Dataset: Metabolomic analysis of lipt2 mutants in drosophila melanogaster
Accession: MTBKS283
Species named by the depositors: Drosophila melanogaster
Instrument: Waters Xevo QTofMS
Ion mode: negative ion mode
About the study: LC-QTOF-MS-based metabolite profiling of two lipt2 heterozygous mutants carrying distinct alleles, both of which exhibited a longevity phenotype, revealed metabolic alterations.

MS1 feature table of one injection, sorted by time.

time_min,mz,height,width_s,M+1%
0.88,202.018,2.0e0,6,-
0.90,146.185,5.1e0,6,-
0.92,287.063,9.1e0,7,-
0.93,168.033,1.1e1,4,-
0.93,78.963,1.1e1,5,-
0.93,142.976,7.1e0,2,-
0.95,178.040,1.2e1,6,-
0.98,124.009,1.4e1,8,-
0.98,140.010,1.2e1,10,-
0.98,112.986,1.1e1,5,-
0.98,242.070,3.0e0,7,-
0.99,142.017,6.1e0,6,-
1.04,87.009,6.4e0,4,-
1.06,72.995,1.4e1,5,-
1.06,185.017,5.5e0,4,-
1.07,142.021,5.1e0,5,-
1.09,154.926,9.1e0,6,-
1.10,124.009,8.1e0,4,-
1.10,149.044,6.1e0,4,-
1.12,399.090,1.2e1,4,-
1.12,194.041,9.1e0,8,-
1.14,159.031,9.1e0,6,-
1.14,199.009,8.1e0,3,-
1.14,105.022,4.7e0,4,-
1.14,87.011,4.1e0,6,-
1.15,101.020,8.1e0,6,-
1.16,100.017,5.1e0,10,-
1.17,277.043,6.1e0,8,-
1.17,179.054,6.1e0,3,-
1.19,132.026,8.1e0,6,-
1.20,192.960,1.2e1,4,-
1.20,74.941,1.1e1,5,-
1.20,124.006,1.0e1,3,-
1.20,174.830,7.1e0,5,-
1.21,316.988,8.1e0,4,-
1.21,116.968,7.1e0,6,-
1.21,134.863,6.1e0,4,-
1.21,451.039,5.1e0,5,-
1.21,154.929,4.1e0,4,-
1.22,303.054,1.1e1,6,-
1.22,168.840,7.1e0,6,-
1.24,172.829,5.1e0,5,-
1.24,201.023,3.1e0,6,-
1.26,280.995,5.1e0,3,-
1.26,169.844,3.0e0,7,-
1.27,149.044,6.1e0,4,-
1.27,124.007,6.1e0,3,-
1.27,299.012,5.1e0,5,-
1.29,71.010,4.2e0,8,-
1.35,70.948,4.1e0,4,-
1.36,60.016,4.4e0,5,-
1.37,240.969,1.1e1,8,-
1.39,220.996,6.1e0,5,-
1.39,234.973,3.0e0,5,-
1.40,142.975,1.4e1,15,-
1.44,114.058,5.1e0,4,-
1.46,195.050,1.3e1,5,-
1.48,158.990,9.1e0,6,-
1.48,201.021,6.1e0,10,-
1.49,188.967,8.1e0,4,-
1.51,142.019,1.2e1,17,-
1.53,240.968,1.3e1,7,-
1.54,78.958,8.4e0,6,-
1.54,242.969,7.1e0,8,-
1.55,300.050,9.1e0,6,-
1.59,190.035,9.1e0,7,-
1.59,140.011,6.1e0,6,-
1.63,182.972,4.1e0,4,-
1.64,129.020,1.0e1,5,-
1.70,142.015,8.1e0,8,-
1.71,201.019,6.1e0,7,-
1.72,158.992,7.1e0,4,-
1.73,87.013,3.0e0,4,-
1.77,60.018,7.1e0,11,-
1.78,129.040,7.1e0,5,-
1.79,61.020,2.0e0,8,-
1.81,226.956,2.0e0,5,-
1.82,253.071,6.1e0,4,-
1.82,188.970,6.1e0,6,-
1.83,157.988,2.0e0,4,-
1.84,105.020,4.1e0,4,-
1.86,114.051,4.1e0,9,-
1.90,128.955,8.1e0,4,-
1.90,133.049,7.1e0,5,-
1.90,102.953,4.1e0,5,-
1.91,142.022,9.1e0,12,-
1.98,143.027,5.1e0,4,-
1.98,87.048,3.3e0,8,-
2.04,60.019,6.1e0,15,-
2.08,201.023,7.1e0,5,-
2.08,89.024,4.1e0,6,-
2.08,116.973,4.1e0,6,-
2.13,73.029,3.0e0,6,-
2.14,78.962,2.0e0,4,-
2.15,96.967,7.5e0,15,-
2.17,114.057,6.1e0,6,-
2.19,259.028,3.0e0,6,-
2.21,78.959,4.1e0,22,-
2.24,142.017,8.1e0,18,-
2.25,60.015,5.4e0,6,-
